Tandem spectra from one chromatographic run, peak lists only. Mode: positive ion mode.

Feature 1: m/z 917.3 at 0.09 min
551.1	4
578.3	6
591.3	2
621.0	66
637.0	6
637.9	2
639.1	77
857.2	3
899.2	100

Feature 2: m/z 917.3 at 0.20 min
551.0	3
578.7	3
605.3	5
621.1	76
637.0	6
638.0	12
639.1	74
885.4	4
899.2	100
917.4	4

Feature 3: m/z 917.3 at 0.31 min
551.3	2
621.1	94
637.2	5
638.1	7
639.1	84
870.4	2
885.3	2
899.2	100
917.3	3

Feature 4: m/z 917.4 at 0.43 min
590.1	3
605.0	2
621.1	76
637.2	5
638.2	7
639.1	59
899.2	100
917.4	8

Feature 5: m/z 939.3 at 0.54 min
567.0	7
581.1	3
585.0	7
611.0	2
617.1	4
643.0	15
660.2	6
661.0	100
662.0	8
939.2	45

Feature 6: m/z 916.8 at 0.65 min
594.5	39
639.0	69
654.4	49
712.2	98
722.3	58
780.2	91
790.2	83
831.3	45
848.2	69
916.4	100

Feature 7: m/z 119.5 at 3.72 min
45.7	42
78.8	99
119.2	100

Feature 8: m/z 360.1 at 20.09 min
131.0	11
138.9	12
139.9	12
144.9	12
171.0	15
212.9	6
246.9	25
276.0	11
328.0	100
360.1	26

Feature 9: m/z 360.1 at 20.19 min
130.9	12
138.8	10
139.9	9
164.9	9
171.0	15
213.0	13
246.9	19
276.0	18
328.0	100
360.1	33

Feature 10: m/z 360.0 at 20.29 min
131.0	12
138.8	9
139.9	8
144.9	7
171.0	13
213.0	9
247.0	24
276.0	14
328.0	100
360.0	21

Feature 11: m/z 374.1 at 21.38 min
138.8	6
171.0	4
185.0	13
193.0	5
218.9	4
227.0	7
261.0	11
290.1	10
342.0	100
374.1	6

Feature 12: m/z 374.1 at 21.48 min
138.9	7
159.1	5
185.0	11
193.0	5
218.9	6
227.0	7
261.0	10
290.0	13
342.1	100
374.1	11

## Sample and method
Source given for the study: six distinct collections of cyanobacteria
MS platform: LCQ Classic
Preparation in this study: Cyanobacterial extracts fractionated into nine fractions by polarity; LC-MS/MS on an LCQ Classic.
Fraction: D
Dataset: Molecular networking as a dereplication strategy-Figure 3
